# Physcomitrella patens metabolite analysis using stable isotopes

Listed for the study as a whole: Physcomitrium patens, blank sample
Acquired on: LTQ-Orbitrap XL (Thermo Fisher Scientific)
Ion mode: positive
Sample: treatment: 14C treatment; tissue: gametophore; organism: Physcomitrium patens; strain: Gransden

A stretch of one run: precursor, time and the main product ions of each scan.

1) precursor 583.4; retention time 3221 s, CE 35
>40%: 491.4
10-40%: 221.1; 565.5
<10%: 203.2; 209.2; 237.2; 247.3; 287.3; 364.2; 375.3; 385.2; 425.3; 427.4; 443.5; 445.3; 477.4; 490.8; 547.5

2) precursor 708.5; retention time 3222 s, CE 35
>40%: 663.3
10-40%: 607.3

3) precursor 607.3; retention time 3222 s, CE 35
>40%: 547.3
10-40%: 548.4
<10%: 551.3; 575.3; 579.3; 589.3

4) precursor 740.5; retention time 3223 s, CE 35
>40%: 561.4
10-40%: 309.3; 543.4
<10%: 705.3; 721.2; 722.2; 723.2

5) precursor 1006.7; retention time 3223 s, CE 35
>40%: 352.2; 360.9; 382.6; 513.4; 523.0; 556.2; 577.1; 646.7; 647.6; 661.3; 665.7; 682.6; 685.8; 728.3; 757.8; 783.8; 826.9; 864.6; 906.5; 935.7; 959.6
10-40%: 800.4

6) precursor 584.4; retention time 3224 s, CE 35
>40%: 492.4; 504.3; 566.5
10-40%: 221.2; 325.1; 352.3; 438.2; 491.4; 565.6
<10%: 299.2; 300.3; 371.3; 378.2; 391.2; 399.2; 426.4; 445.4; 446.4; 478.5; 548.4; 553.1; 567.2

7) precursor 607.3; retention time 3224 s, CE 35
>40%: 547.3
10-40%: 548.4
<10%: 551.2; 575.4; 576.4; 579.3; 589.4

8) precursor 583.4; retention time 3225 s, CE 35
>40%: 491.4
10-40%: 221.2; 565.3
<10%: 209.1; 247.3; 261.2; 265.4; 287.2; 345.4; 364.3; 375.4; 377.3; 385.4; 390.4; 399.6; 409.4; 425.3; 443.4; 445.5; 477.3; 547.4; 566.2

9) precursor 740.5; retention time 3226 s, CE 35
>40%: 561.4
10-40%: 309.3; 543.5
<10%: 705.3; 722.2

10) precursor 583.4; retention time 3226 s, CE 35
>40%: 491.4; 565.3
<10%: 207.3; 209.2; 221.2; 235.0; 247.2; 261.3; 275.5; 287.3; 289.3; 364.4; 375.3; 377.2; 390.4; 425.4; 427.6; 443.3; 445.5; 477.6; 547.5; 566.3

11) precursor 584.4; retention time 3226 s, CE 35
>40%: 492.4; 504.3; 566.4
10-40%: 221.0; 325.2; 352.3; 371.3; 438.3; 491.4; 565.7; 567.2
<10%: 222.2; 287.3; 299.2; 300.6; 375.3; 378.4; 425.6; 426.4; 446.5; 478.3; 548.4

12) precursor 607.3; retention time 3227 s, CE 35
>40%: 547.3
10-40%: 548.3
<10%: 551.3; 575.3; 576.4; 579.4; 589.5

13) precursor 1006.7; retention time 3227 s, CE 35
>40%: 628.1; 664.7; 684.2; 686.3; 696.2; 842.3; 874.8; 957.7; 971.2; 975.8; 987.9
10-40%: 327.4; 361.4; 489.4; 603.4; 632.5; 731.5; 785.3; 824.8; 956.5; 961.7; 988.6

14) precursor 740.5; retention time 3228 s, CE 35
>40%: 561.4
10-40%: 309.2; 543.4
<10%: 705.3; 723.3

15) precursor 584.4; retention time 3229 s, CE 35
>40%: 371.2; 491.6; 492.4; 504.4; 566.4; 567.1
10-40%: 221.2; 352.2; 438.4; 565.6
<10%: 209.2; 222.2; 299.4; 325.3; 365.4; 375.5; 376.5; 431.4; 446.4; 478.4; 490.6; 548.4

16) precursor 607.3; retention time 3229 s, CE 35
>40%: 547.3
10-40%: 548.4
<10%: 551.3; 575.3; 579.4; 588.4; 589.4

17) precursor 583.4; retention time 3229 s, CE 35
>40%: 491.4; 565.3
10-40%: 221.2
<10%: 207.3; 223.2; 237.3; 261.2; 275.2; 277.2; 315.4; 364.3; 377.3; 415.3; 425.3; 443.2; 445.2; 473.2; 477.3; 509.5; 547.5; 564.7; 566.4

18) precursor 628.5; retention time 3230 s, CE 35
>40%: 415.3
10-40%: 611.2
<10%: 265.2; 309.1; 327.3; 370.9; 610.3

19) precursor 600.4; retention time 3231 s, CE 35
>40%: 508.5; 509.4; 510.4; 582.5; 583.4; 584.4; 585.5
10-40%: 209.2; 221.2; 222.2; 223.2; 235.3; 287.3; 293.2; 393.4; 420.4; 442.4; 443.4; 507.4; 511.4; 565.4; 566.3

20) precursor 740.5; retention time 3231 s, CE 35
>40%: 561.5
10-40%: 309.4; 543.5; 722.4
<10%: 641.1; 659.0; 690.4; 691.3; 694.2; 705.4; 709.1; 723.3

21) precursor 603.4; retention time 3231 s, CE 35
>40%: 510.4; 511.5; 584.4; 585.4
10-40%: 222.3; 223.2; 293.3; 394.3; 509.4; 567.4
<10%: 221.2; 224.2; 294.3; 301.4; 367.3; 368.3; 380.3; 393.3; 444.4; 508.5; 545.5; 547.6

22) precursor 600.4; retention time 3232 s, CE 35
>40%: 508.4; 509.4; 583.5
10-40%: 221.0; 222.2; 507.6; 565.3; 582.7
<10%: 209.2; 223.2; 233.2; 282.4; 293.2; 300.2; 365.3; 366.4; 378.3; 392.3; 393.4; 442.4; 443.3; 543.5

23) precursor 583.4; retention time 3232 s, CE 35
>40%: 491.4; 565.3
10-40%: 221.2
<10%: 209.1; 223.2; 235.2; 275.3; 285.3; 287.3; 313.3; 356.9; 364.1; 377.3; 397.4; 399.3; 425.3; 445.4; 477.3; 527.3; 547.6; 551.2; 566.3

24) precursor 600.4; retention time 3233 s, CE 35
>40%: 508.4; 509.4; 510.4; 582.4; 583.4; 584.4; 585.4
10-40%: 221.1; 222.2; 223.2; 300.2; 379.4; 392.3; 393.3; 507.5; 511.4; 565.4
<10%: 208.1; 209.1; 366.4; 442.3; 566.4

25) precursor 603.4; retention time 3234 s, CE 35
>40%: 510.4; 511.4; 584.3; 585.4
10-40%: 222.2; 223.1; 509.4; 567.5
<10%: 221.2; 224.3; 288.3; 293.4; 365.3; 367.3; 380.3; 393.3; 394.4; 444.3; 508.3; 545.4; 546.5; 566.5

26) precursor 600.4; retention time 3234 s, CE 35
>40%: 508.4; 509.3; 582.4; 583.4
10-40%: 221.2; 222.2; 378.3; 507.5; 565.5
<10%: 209.2; 223.3; 300.3; 365.2; 366.4; 374.4; 377.2; 379.4; 391.5; 392.3; 442.3; 521.4; 564.3

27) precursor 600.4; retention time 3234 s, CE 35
>40%: 507.4; 508.4; 582.4
10-40%: 221.2; 564.4; 581.6
<10%: 222.2; 233.2; 299.2; 365.4; 366.4; 377.5; 378.4; 391.3; 392.4; 441.3; 442.4; 494.3; 520.4; 526.3; 544.4; 563.3

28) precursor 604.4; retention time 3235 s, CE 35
>40%: 510.4; 511.4; 512.4; 585.4; 586.4
10-40%: 222.2; 223.2; 445.3; 509.4; 567.5; 568.6
<10%: 221.2; 224.3; 225.2; 294.3; 366.4; 368.4; 380.4; 393.5; 394.3; 395.3; 444.4

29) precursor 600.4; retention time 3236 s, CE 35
>40%: 508.4; 509.4; 510.4; 583.5
10-40%: 221.2; 222.2; 507.5; 511.4; 582.4; 584.5; 585.5
<10%: 223.2; 366.4; 367.3; 378.3; 392.2; 393.4; 394.3; 442.4; 521.4; 565.3; 567.4

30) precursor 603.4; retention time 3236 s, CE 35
>40%: 510.4; 511.4; 584.4; 585.5
10-40%: 222.2; 223.2; 508.6; 509.4; 567.4
<10%: 210.2; 221.2; 224.2; 288.3; 300.3; 301.2; 366.3; 379.3; 393.4; 443.3; 444.4; 496.3; 566.3

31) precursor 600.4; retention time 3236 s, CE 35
>40%: 508.4; 509.4; 583.5
10-40%: 221.1; 222.2; 507.5; 565.5; 582.5
<10%: 209.3; 234.2; 300.2; 360.3; 365.2; 366.3; 378.3; 379.5; 392.5; 442.4; 443.5; 491.5; 495.5; 564.4

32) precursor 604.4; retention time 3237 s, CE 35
>40%: 510.5; 511.4; 512.4; 585.4; 586.4
10-40%: 222.1; 223.3; 224.2; 509.5; 567.4; 568.5
<10%: 211.2; 221.2; 225.2; 235.3; 238.3; 367.4; 379.3; 380.4; 394.4; 445.4; 546.6

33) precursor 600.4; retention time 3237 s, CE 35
>40%: 507.5; 508.3; 582.4
10-40%: 221.2; 564.4; 581.5
<10%: 203.2; 207.2; 209.3; 222.3; 233.2; 273.3; 299.3; 364.3; 365.4; 377.3; 378.3; 391.5; 392.3; 416.4; 418.4; 442.3

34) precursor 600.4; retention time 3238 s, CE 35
>40%: 508.4; 509.4; 510.4; 583.4; 584.4
10-40%: 221.3; 222.1; 223.2; 511.4; 582.4; 585.5
<10%: 209.2; 365.3; 378.3; 379.4; 443.4; 444.4; 507.5; 521.3; 565.4; 566.4; 567.4

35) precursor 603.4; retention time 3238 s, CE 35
>40%: 509.4; 510.4; 511.3; 584.4; 585.5
10-40%: 222.2; 223.2; 508.5; 567.5
<10%: 209.2; 210.3; 221.1; 237.3; 289.3; 367.3; 379.4; 380.3; 393.3; 443.3; 444.4; 445.4; 566.4

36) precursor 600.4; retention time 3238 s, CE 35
>40%: 508.4; 509.3; 583.5
10-40%: 221.1; 222.2; 507.6; 565.5; 582.6
<10%: 210.2; 223.2; 282.3; 365.2; 366.4; 378.3; 379.4; 391.3; 392.3; 393.4; 442.5; 443.4; 491.4; 495.4

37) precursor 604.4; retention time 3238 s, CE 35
>40%: 510.6; 511.4; 512.3; 585.3; 586.5
10-40%: 222.2; 223.2; 444.4; 509.6; 567.4; 568.5
<10%: 221.2; 224.2; 367.3; 368.3; 379.4; 380.4; 381.3; 393.4; 445.4; 497.3; 508.5

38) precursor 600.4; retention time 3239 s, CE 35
>40%: 507.3; 508.3; 582.5
10-40%: 221.1; 581.5
<10%: 222.2; 233.3; 237.3; 299.2; 359.3; 364.2; 365.3; 366.4; 377.3; 378.3; 391.3; 392.4; 441.4; 442.3; 494.3; 563.6; 564.4

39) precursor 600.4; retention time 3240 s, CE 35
>40%: 509.4; 510.4; 583.5
10-40%: 221.1; 222.2; 508.4; 511.4; 582.4; 584.4; 585.4
<10%: 208.4; 223.2; 287.3; 367.3; 379.4; 392.3; 393.3; 443.4; 444.4; 507.3; 565.4; 566.4

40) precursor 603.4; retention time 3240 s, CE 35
>40%: 509.6; 510.4; 511.3; 584.3; 585.5
10-40%: 221.2; 222.2; 223.1; 508.4; 566.4; 567.5
<10%: 209.2; 210.2; 224.2; 234.3; 249.2; 366.4; 367.3; 368.4; 379.3; 394.3; 444.3

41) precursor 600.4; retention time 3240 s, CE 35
>40%: 508.4; 509.3; 583.4
10-40%: 221.0; 222.2; 507.3; 565.5; 582.4
<10%: 209.2; 223.2; 237.3; 300.3; 365.3; 366.3; 378.2; 379.3; 392.4; 393.3; 442.3; 443.3; 494.5; 564.3

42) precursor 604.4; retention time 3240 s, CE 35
>40%: 510.4; 511.4; 512.5; 585.4; 586.5
10-40%: 222.2; 223.2; 509.6; 568.5
<10%: 210.2; 221.2; 224.2; 225.3; 367.2; 368.3; 380.4; 381.4; 394.3; 444.4; 445.3; 550.4; 567.4

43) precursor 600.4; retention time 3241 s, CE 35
>40%: 507.3; 508.3; 582.5
10-40%: 221.2; 581.5
<10%: 207.1; 209.2; 222.2; 281.3; 282.3; 364.4; 365.3; 377.3; 378.3; 391.3; 392.4; 441.3; 442.3; 490.4; 494.4; 563.8; 564.6

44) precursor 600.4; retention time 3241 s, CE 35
>40%: 508.4; 509.3; 510.4
10-40%: 221.1; 222.1; 223.2; 443.5; 507.5; 511.4; 582.4; 583.4; 584.4; 585.4
<10%: 209.1; 210.2; 366.4; 378.4; 393.3; 442.4; 565.5; 566.5; 567.4

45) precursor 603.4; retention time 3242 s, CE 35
>40%: 509.4; 510.4; 511.4; 584.5; 585.4
10-40%: 222.2; 508.6; 566.4; 567.5
<10%: 211.3; 221.2; 223.2; 224.2; 366.3; 367.4; 379.3; 380.3; 393.4; 394.4; 443.4; 444.4; 496.4

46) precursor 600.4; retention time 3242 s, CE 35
>40%: 508.4; 509.3; 583.4
10-40%: 221.2; 222.1; 507.3; 565.4; 582.4
<10%: 207.2; 209.2; 210.2; 223.2; 360.3; 365.4; 366.3; 378.3; 379.3; 391.5; 393.4; 442.4; 443.3; 564.4

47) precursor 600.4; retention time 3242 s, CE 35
>40%: 507.4; 508.4; 581.5; 582.4
10-40%: 221.1; 564.4
<10%: 207.3; 209.2; 222.2; 237.2; 299.4; 359.3; 364.3; 365.3; 377.3; 378.3; 391.4; 392.4; 441.3; 442.5; 494.4; 563.4

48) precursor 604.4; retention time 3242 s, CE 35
>40%: 510.4; 511.4; 512.5; 585.4; 586.4
10-40%: 222.3; 223.2; 509.4; 567.4; 568.5
<10%: 221.2; 224.1; 366.3; 367.3; 368.3; 379.4; 380.4; 381.3; 394.3; 395.4; 445.4; 508.5

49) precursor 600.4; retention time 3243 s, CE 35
>40%: 508.4; 509.4; 510.4
10-40%: 221.2; 222.2; 507.4; 511.4; 582.4; 583.4; 584.4; 585.4
<10%: 210.2; 223.2; 237.3; 365.3; 366.4; 378.3; 443.3; 444.3; 495.5; 564.3; 565.4

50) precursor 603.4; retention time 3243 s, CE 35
>40%: 509.6; 510.4; 511.4; 584.4; 585.4
10-40%: 222.2; 223.2; 508.5; 566.5; 567.5
<10%: 210.2; 221.3; 224.2; 362.3; 367.4; 379.3; 380.3; 393.4; 394.3; 443.4; 444.3; 496.4

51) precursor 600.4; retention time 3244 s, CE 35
>40%: 508.4; 509.4; 582.4; 583.4
10-40%: 221.1; 222.1; 378.3; 392.3; 507.5; 565.4
<10%: 209.2; 223.2; 288.4; 361.4; 365.3; 366.2; 379.3; 442.3; 443.3; 491.4; 495.4; 564.4

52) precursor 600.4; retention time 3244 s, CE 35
>40%: 507.3; 508.4; 582.4
10-40%: 221.2; 564.4; 581.4
<10%: 207.2; 209.3; 222.2; 233.2; 247.2; 299.2; 364.3; 365.3; 377.4; 378.3; 391.3; 392.3; 441.2; 442.3; 494.3; 563.4

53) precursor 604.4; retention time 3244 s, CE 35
>40%: 510.4; 511.4; 512.4; 585.4; 586.5
10-40%: 222.2; 223.2; 509.5; 568.5
<10%: 221.1; 224.3; 225.2; 238.2; 289.3; 367.3; 380.3; 381.3; 395.4; 422.5; 444.3; 445.4; 567.7

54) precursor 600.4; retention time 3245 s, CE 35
>40%: 508.4; 509.4; 510.4
10-40%: 221.1; 222.2; 507.6; 511.3; 582.4; 583.4; 584.4; 585.5
<10%: 223.2; 365.3; 366.4; 367.4; 378.4; 379.3; 393.4; 443.4; 444.3; 565.4; 566.4

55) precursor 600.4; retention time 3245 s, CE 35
>40%: 508.6; 509.4; 583.4
10-40%: 221.1; 222.2; 507.5; 565.5; 582.3
<10%: 209.2; 223.2; 365.4; 366.3; 377.5; 378.4; 392.3; 393.3; 416.3; 441.4; 442.4; 443.4; 495.4; 564.4

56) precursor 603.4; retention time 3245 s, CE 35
>40%: 510.4; 511.4; 584.5; 585.4
10-40%: 222.2; 223.2; 508.7; 509.4; 567.5
<10%: 209.2; 221.1; 224.1; 367.3; 368.3; 379.4; 380.4; 393.3; 394.3; 421.5; 443.3; 444.4; 566.5

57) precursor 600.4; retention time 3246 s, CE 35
>40%: 507.4; 508.4; 582.4
10-40%: 221.2; 581.4
<10%: 203.2; 207.1; 209.2; 222.2; 233.3; 299.2; 364.4; 365.3; 377.1; 378.2; 391.3; 392.3; 441.4; 442.4; 494.4; 563.4; 564.5

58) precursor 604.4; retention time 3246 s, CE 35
>40%: 510.5; 511.5; 512.4; 585.4; 586.4
10-40%: 222.2; 223.1; 509.5; 567.4; 568.4
<10%: 210.2; 221.1; 224.2; 225.3; 283.3; 368.3; 376.4; 380.3; 381.3; 394.3; 444.4; 445.4

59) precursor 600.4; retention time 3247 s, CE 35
>40%: 508.5; 509.4; 510.4; 583.5; 584.4
10-40%: 221.2; 222.2; 223.2; 392.4; 507.5; 511.5; 582.4; 585.5
<10%: 301.4; 366.3; 367.3; 379.3; 393.4; 443.4; 444.3; 566.3; 567.4

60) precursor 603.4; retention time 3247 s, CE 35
>40%: 509.4; 510.4; 511.4; 584.4; 585.4
10-40%: 221.3; 222.2; 223.2; 508.5; 566.4; 567.5
<10%: 209.1; 224.2; 249.2; 366.4; 367.4; 379.3; 393.3; 394.3; 443.4; 444.3; 496.3

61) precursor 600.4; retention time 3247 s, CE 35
>40%: 508.4; 509.3; 582.4; 583.4
10-40%: 221.2; 222.2; 507.5; 565.4
<10%: 207.2; 209.2; 223.2; 233.1; 300.4; 365.3; 366.3; 378.3; 379.2; 392.2; 420.3; 442.3; 443.3; 564.3

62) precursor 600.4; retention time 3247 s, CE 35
>40%: 507.4; 508.4; 582.5
10-40%: 221.1; 564.5; 581.4
<10%: 203.2; 207.2; 209.2; 222.1; 364.3; 365.2; 377.3; 378.3; 391.4; 392.3; 419.4; 441.4; 442.4; 494.4; 506.7; 563.5

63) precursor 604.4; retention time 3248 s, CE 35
>40%: 510.4; 511.4; 512.4; 585.5; 586.4
10-40%: 222.1; 223.2; 509.6; 567.4; 568.4
<10%: 210.2; 221.2; 224.3; 235.3; 367.3; 368.3; 380.3; 394.4; 395.3; 444.4; 445.3; 497.5
